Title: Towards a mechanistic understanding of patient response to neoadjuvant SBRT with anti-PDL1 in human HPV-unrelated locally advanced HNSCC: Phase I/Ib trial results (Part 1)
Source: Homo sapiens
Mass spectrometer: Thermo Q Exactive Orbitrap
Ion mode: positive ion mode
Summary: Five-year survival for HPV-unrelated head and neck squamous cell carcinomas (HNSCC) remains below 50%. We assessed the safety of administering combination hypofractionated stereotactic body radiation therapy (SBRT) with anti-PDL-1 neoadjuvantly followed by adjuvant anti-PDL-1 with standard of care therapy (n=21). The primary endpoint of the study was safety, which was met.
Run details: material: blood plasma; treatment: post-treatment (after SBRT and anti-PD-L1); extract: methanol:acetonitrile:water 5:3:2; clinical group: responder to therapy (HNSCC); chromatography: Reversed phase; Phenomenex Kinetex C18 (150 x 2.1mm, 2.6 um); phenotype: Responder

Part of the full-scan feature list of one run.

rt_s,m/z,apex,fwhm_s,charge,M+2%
142,152.071,1.2e4,12,-,-
142,214.108,1.2e4,10,-,-
142,322.077,1.1e4,22,-,-
142,123.069,9.5e3,12,-,-
142,248.059,9.0e3,8,-,-
142,166.086,8.3e3,7,-,-
142,299.061,7.9e3,7,-,-
142,390.111,7.2e3,6,-,-
142,206.058,7.2e3,6,-,-
143,76.059,1.4e4,21,-,-
143,101.108,9.6e3,10,-,-
143,137.065,9.5e3,5,-,-
143,160.080,9.1e3,10,-,-
143,100.027,8.4e3,3,-,-
143,157.080,7.7e3,8,-,-
143,67.030,7.3e3,10,-,-
143,143.045,6.5e3,4,-,-
143,72.058,6.0e3,5,-,-
143,222.098,5.3e3,4,-,-
143,269.211,1.0e4,13,-,-
143,207.033,7.7e3,5,-,-
143,181.026,6.2e3,4,-,-
143,110.035,6.0e3,3,-,-
144,238.130,1.6e5,28,-,-
144,123.055,1.4e5,11,-,-
144,126.074,1.2e4,14,-,-
144,391.284,1.1e4,16,-,-
144,109.064,1.1e4,5,-,-
144,281.051,1.1e4,17,-,-
144,66.035,1.0e4,8,-,-
144,151.087,9.6e3,4,-,-
144,111.044,9.6e3,8,-,-
144,150.077,9.3e3,9,-,-
144,189.077,8.0e3,3,-,-
144,86.037,6.9e3,8,-,-
144,115.070,6.3e3,4,-,-
144,180.113,6.1e3,4,-,-
144,182.081,6.1e3,3,-,-
144,81.018,7.9e3,7,-,-
144,125.059,7.7e3,8,-,-
144,595.135,7.3e3,3,-,-
145,104.107,2.7e5,2,-,-
145,681.324,7.4e4,2,-,-
145,688.425,7.4e4,2,-,-
145,643.368,5.6e4,2,-,-
145,224.067,1.1e4,8,-,-
145,124.076,1.0e4,13,-,-
145,154.050,6.0e3,3,-,-
145,299.258,1.4e4,7,-,-
145,219.107,1.1e4,11,-,-
145,168.065,1.0e4,15,-,-
145,147.079,1.0e4,4,-,-
145,124.059,9.7e3,36,-,-
145,115.076,9.5e3,13,-,-
145,169.072,9.1e3,13,-,-
145,169.086,7.5e3,7,-,-
145,127.062,7.0e3,2,-,-
145,153.127,6.7e3,4,-,-
146,140.058,1.9e4,9,-,-
146,161.078,8.5e3,8,-,-
146,123.055,1.5e5,10,-,-
146,97.064,7.2e4,13,-,-
146,113.060,5.1e4,6,-,-
146,83.081,2.3e4,5,-,-
146,83.041,2.1e4,2,-,-
146,184.957,1.3e4,22,-,-
146,170.081,1.3e4,13,-,-
146,79.030,1.1e4,14,-,-
146,132.066,1.0e4,30,-,-
146,127.074,1.0e4,4,-,-
146,142.050,1.0e4,34,-,-
146,143.045,1.0e4,6,-,-
146,79.042,9.8e3,4,-,-
146,114.043,9.6e3,14,-,-
146,69.071,8.5e3,3,-,-
146,135.055,8.2e3,4,-,-
146,118.065,8.1e3,6,-,-
146,167.930,8.1e3,5,-,-
146,114.079,7.7e3,4,-,-
146,194.140,7.7e3,8,-,-
146,186.131,7.3e3,4,-,-
147,150.066,7.8e4,20,1,-
147,182.985,6.0e4,2,-,-
147,488.321,2.7e4,2,-,-
147,493.276,2.4e4,2,-,-
147,537.149,1.6e4,13,-,-
147,220.083,1.4e4,16,-,-
147,155.081,1.3e4,14,-,-
147,374.098,1.3e4,9,-,-
147,595.156,1.1e4,20,-,-
147,122.084,1.1e4,15,-,-
147,102.068,9.0e3,3,-,-
147,269.107,8.8e3,24,-,-
147,307.274,5.4e4,2,-,-
147,254.248,1.0e4,11,-,-
147,158.081,9.7e3,50,-,-
147,465.128,9.4e3,14,-,-
148,299.079,1.1e4,11,-,-
148,121.975,9.0e3,7,-,-
148,147.079,9.0e3,5,-,-
148,851.439,9.6e4,2,1,-
148,846.484,7.7e4,1,1,-
148,145.097,9.1e3,2,-,-
148,733.556,8.6e3,5,-,-
148,86.037,7.9e3,3,-,-
149,119.082,1.1e4,2,-,-
149,129.102,7.8e3,3,-,-
149,83.037,1.1e4,12,-,-
149,146.081,1.1e4,32,-,-
149,192.088,8.1e3,6,-,-
149,89.035,7.7e3,3,-,-
149,146.060,7.2e3,5,-,-
149,115.070,6.2e3,2,-,-
150,156.065,9.0e3,18,-,-
150,135.003,8.3e3,19,-,-
150,675.542,8.0e3,4,-,-
150,158.964,7.9e3,6,-,-
150,555.176,7.2e3,6,-,-
150,365.277,6.2e3,4,-,-
150,118.061,6.0e3,7,-,-
150,169.108,1.1e4,17,-,-
150,136.082,1.1e4,20,-,-
150,73.077,1.1e4,8,-,-
150,209.103,1.0e4,17,-,-
150,100.027,9.2e3,5,-,-
150,544.337,8.8e3,7,-,-
150,125.059,8.4e3,3,-,-
150,178.081,7.7e3,3,-,-
150,179.129,7.6e3,4,-,-
151,360.362,1.3e4,2,-,-
151,798.538,1.3e4,5,-,-
151,356.069,9.7e3,16,-,-
151,344.299,8.1e3,6,-,-
151,702.562,7.9e3,4,-,-
151,189.077,6.7e3,3,-,-
151,137.107,5.9e3,4,-,-
151,610.183,1.6e4,10,-,-
151,682.362,1.8e4,2,-,-
151,763.594,1.7e4,17,-,-
151,521.343,1.6e4,11,-,-
151,840.523,1.2e4,10,-,-
152,637.304,7.9e4,2,1,-
152,654.331,7.5e4,2,1,-
152,659.286,3.3e4,2,1,-
152,793.556,9.6e3,3,-,-
152,86.037,8.6e3,2,-,-
152,279.232,8.2e3,4,-,-
152,136.112,7.9e3,5,-,-
152,801.618,6.0e3,4,-,-
153,430.389,7.6e4,3,1,-
153,108.081,1.9e4,5,-,-
153,150.128,1.1e4,7,-,-
153,796.523,1.0e4,12,-,-
153,79.042,9.2e3,5,-,-
153,131.533,9.1e3,8,-,-
153,219.107,8.5e3,4,-,-
153,224.067,8.4e3,3,-,-
153,831.567,8.0e3,2,-,-
153,145.097,7.7e3,2,-,-
153,746.565,7.4e3,2,-,-
153,812.610,6.5e3,2,-,-
153,769.556,6.4e3,3,-,-
153,146.117,3.3e4,8,-,-
153,240.232,1.4e4,11,-,-
153,785.650,1.1e4,8,-,-
153,428.373,4.8e4,3,1,-
153,343.295,3.2e4,8,-,-
153,236.998,1.1e4,8,-,-
153,281.164,8.5e3,6,-,-
154,82.639,1.8e4,2,-,-
154,83.486,1.8e4,4,-,-
154,132.003,1.0e4,3,-,-
154,209.103,8.0e3,2,-,-
154,669.176,6.8e3,3,-,-
155,113.060,4.1e4,4,-,-
155,82.946,3.0e4,14,-,-
155,83.040,1.9e4,4,-,-
155,298.082,1.5e4,11,-,-
155,118.065,1.5e4,5,-,-
155,121.975,1.4e4,26,-,-
155,241.074,1.3e4,9,-,-
155,116.046,1.2e4,17,-,-
155,214.108,1.0e4,12,-,-
155,127.062,1.0e4,16,-,-
155,226.216,1.0e4,8,-,-
155,216.088,1.0e4,18,-,-
155,234.098,9.5e3,10,-,-
155,795.065,8.9e3,3,-,-
155,125.084,8.3e3,7,-,-
155,123.069,8.1e3,5,-,-
155,140.036,7.8e3,4,-,-
155,103.087,7.8e3,4,-,-
155,281.051,6.9e3,5,-,-
155,391.284,6.5e3,5,-,-
155,838.508,9.8e3,9,-,-
155,303.304,8.6e3,3,-,-
155,86.084,7.8e3,7,-,-
155,595.135,7.8e3,6,-,-
155,115.070,7.0e3,3,-,-
155,675.675,2.7e5,2,1,13
155,321.315,4.3e4,4,1,-
155,360.323,3.1e4,2,-,-
155,732.552,2.0e4,12,-,-
155,264.090,1.8e4,11,-,-
155,282.279,9.7e3,5,-,-
155,629.195,9.0e3,10,-,-
155,109.102,8.5e3,16,-,-
155,832.582,8.1e3,7,-,-
155,200.201,7.6e3,4,-,-
155,136.112,7.1e3,2,-,-
156,879.470,3.8e4,2,-,-
156,71.025,7.2e3,3,-,-
156,140.127,6.8e3,6,-,-
156,874.514,3.0e4,1,1,-
156,312.325,1.8e4,4,-,-
156,118.065,1.1e4,5,-,-
156,121.059,1.0e4,22,-,-
156,154.093,9.2e3,7,-,-
156,207.033,8.2e3,3,-,-
156,556.441,1.9e4,4,-,-
156,600.467,1.6e4,4,-,-
156,113.091,7.5e3,4,-,-
156,135.003,7.2e3,4,-,-
157,104.107,3.0e5,2,-,-
157,247.096,1.2e4,6,-,-
157,111.092,2.1e5,2,-,-
157,468.389,2.1e4,3,-,-
157,512.415,1.9e4,4,-,-
157,179.129,1.2e4,6,-,-
157,209.103,9.5e3,2,-,-
158,123.055,1.4e5,12,-,-
158,113.060,5.2e4,16,-,-
158,143.034,4.8e4,15,-,-
158,424.362,1.5e4,2,-,-
158,196.119,1.4e4,34,-,-
158,162.066,1.3e4,9,-,-
158,170.081,1.2e4,7,-,-
158,86.072,1.1e4,8,-,-
158,115.039,1.1e4,11,-,-
158,152.045,1.0e4,11,-,-
158,203.092,9.5e3,4,-,-
158,168.065,9.2e3,6,-,-
158,89.035,8.1e3,3,-,-
158,172.169,8.1e3,4,-,-
158,67.030,8.1e3,3,-,-
158,109.059,7.9e3,4,-,-
158,125.059,7.5e3,9,-,-
158,180.113,7.5e3,3,-,-
158,127.039,4.8e4,22,-,-
158,82.639,1.5e4,4,-,-
158,131.053,1.2e4,12,-,-
158,228.232,1.1e4,18,-,-
158,149.071,1.0e4,40,-,-
158,174.077,9.0e3,7,-,-
158,156.065,7.7e3,7,-,-
158,125.035,7.1e3,7,-,-
159,92.035,2.1e4,7,-,-
159,108.045,1.6e4,25,-,-
159,85.048,1.6e4,23,-,-
159,101.048,1.5e4,4,-,-
159,114.043,1.4e4,10,-,-
159,152.071,1.4e4,5,-,-
159,158.056,1.3e4,11,-,-
159,145.097,1.2e4,8,-,-
159,99.019,1.2e4,3,-,-
159,126.074,1.1e4,9,-,-
159,86.037,1.1e4,4,-,-
159,126.030,1.1e4,14,-,-
159,380.337,1.1e4,5,-,-
159,169.072,1.0e4,6,-,-
159,297.241,1.0e4,10,-,-
159,100.027,9.3e3,5,-,-
159,269.211,8.7e3,7,-,-
159,150.077,8.4e3,2,-,-
159,161.078,8.4e3,4,-,-
159,81.018,8.3e3,4,-,-
159,299.079,8.2e3,5,-,-
159,222.098,8.0e3,5,-,-
159,143.045,7.4e3,9,-,-
159,102.068,7.0e3,2,-,-
159,99.045,7.0e3,8,-,-
159,268.263,7.7e3,3,-,-
160,127.106,1.1e4,13,-,-
161,438.378,2.7e4,6,-,-
161,255.232,2.4e4,2,-,-
161,443.334,2.1e4,7,-,-
161,82.638,2.0e4,5,-,-
161,811.666,1.3e4,12,-,-
161,136.075,1.2e4,7,-,-
161,629.195,1.1e4,8,-,-
161,832.581,1.1e4,20,-,-
161,838.508,1.1e4,21,-,-
161,111.021,1.0e4,4,-,-
161,783.068,9.4e3,8,-,-
161,680.479,8.3e3,5,-,-
161,391.284,7.6e3,7,-,-
161,742.573,5.9e3,5,-,-
161,104.107,2.8e5,3,-,-
161,394.352,3.0e4,5,-,-
161,350.326,2.7e4,4,-,-
161,482.405,2.4e4,6,1,-
161,770.566,2.2e4,7,-,-
161,526.431,1.7e4,5,1,-
161,570.457,1.7e4,5,-,-
161,830.565,1.6e4,7,-,-
161,399.308,1.4e4,6,-,-
161,744.552,1.3e4,18,-,-
161,333.299,1.3e4,6,-,-
161,796.524,1.2e4,11,-,-
161,776.606,1.1e4,15,-,-
161,794.604,1.0e4,7,-,-
161,73.077,9.0e3,6,-,-
161,614.483,8.0e3,3,-,-
161,87.045,7.7e3,9,-,-
161,178.080,7.1e3,6,-,-
161,85.062,6.8e3,3,-,-
162,122.925,1.3e4,3,-,-
162,595.156,8.7e3,3,-,-
162,736.574,8.2e3,16,-,-
162,355.281,2.2e4,8,-,-
162,131.533,1.0e4,23,-,-
162,72.058,7.9e3,5,-,-
162,772.581,7.4e3,8,-,-
162,168.113,7.3e3,6,-,-
162,213.983,7.2e3,4,-,-
162,121.051,6.4e3,4,-,-
162,136.112,7.9e3,11,-,-
163,166.086,9.7e3,12,-,-
163,829.553,8.6e3,5,-,-
163,122.084,8.4e3,3,-,-
163,115.039,7.6e3,10,-,-
163,86.084,6.7e3,2,-,-
163,311.255,6.4e3,4,-,-
163,112.896,1.1e4,9,-,-
163,158.964,7.4e3,9,-,-
163,121.040,6.6e3,7,-,-
164,521.343,1.1e4,13,-,-
164,194.140,8.6e3,12,-,-
164,169.072,8.5e3,3,-,-
164,554.175,5.1e4,3,1,28
164,595.135,7.9e3,6,-,-
164,281.247,1.3e4,4,-,-
164,374.098,7.3e3,2,-,-
165,794.564,1.3e4,22,-,-
165,158.056,1.0e4,3,-,-
165,109.059,6.1e3,3,-,-
165,343.285,6.4e3,3,-,-
165,120.081,5.8e3,4,-,-
166,522.355,3.3e4,19,-,-
166,766.573,1.4e4,35,-,-
166,785.651,1.2e4,20,-,-
166,129.139,8.6e3,6,-,-
166,174.128,8.1e3,6,-,-
166,139.157,7.4e3,4,-,-
166,141.015,7.2e3,4,-,-
166,168.065,6.4e3,3,-,-
166,241.074,6.2e3,2,-,-
166,796.075,6.1e3,4,-,-
166,281.051,8.0e3,4,-,-
166,147.078,7.7e3,9,-,-
166,124.076,6.3e3,4,-,-
167,812.611,9.0e3,3,-,-
167,675.542,8.3e3,9,-,-
167,729.589,6.7e3,4,-,-
167,181.085,7.0e3,6,-,-
168,269.226,2.8e4,3,-,-
168,143.045,7.4e3,5,-,-
168,228.232,7.1e3,3,-,-
168,105.111,1.5e4,12,-,-
168,209.103,7.5e3,12,-,-
168,86.037,1.3e4,3,-,-
168,103.131,7.2e3,3,-,-
169,111.092,1.1e5,2,-,-
169,123.055,1.1e5,4,-,-
169,835.601,1.1e4,8,-,-
169,129.102,9.9e3,9,-,-
169,829.552,9.1e3,3,-,-
169,132.066,8.4e3,5,-,-
169,89.507,8.2e3,5,-,-
169,102.068,7.4e3,7,-,-
169,109.059,6.8e3,5,-,-
169,140.037,6.5e3,3,-,-
169,89.035,6.0e3,3,-,-
169,247.096,1.1e4,14,-,-
169,115.076,8.0e3,4,-,-
169,119.090,6.9e3,7,-,-
170,150.128,1.1e4,26,-,-
170,840.523,1.1e4,10,-,-
170,793.556,5.6e3,4,-,-
170,544.338,9.9e3,15,-,-
170,85.053,7.0e3,11,-,-
170,135.003,6.9e3,8,-,-
171,219.107,7.2e3,9,-,-
171,189.077,1.0e4,7,-,-
171,71.025,7.3e3,8,-,-
171,72.058,7.2e3,6,-,-
172,86.072,8.8e3,6,-,-
172,106.040,8.5e3,3,-,-
172,87.045,8.0e3,8,-,-
172,233.138,7.8e3,6,-,-
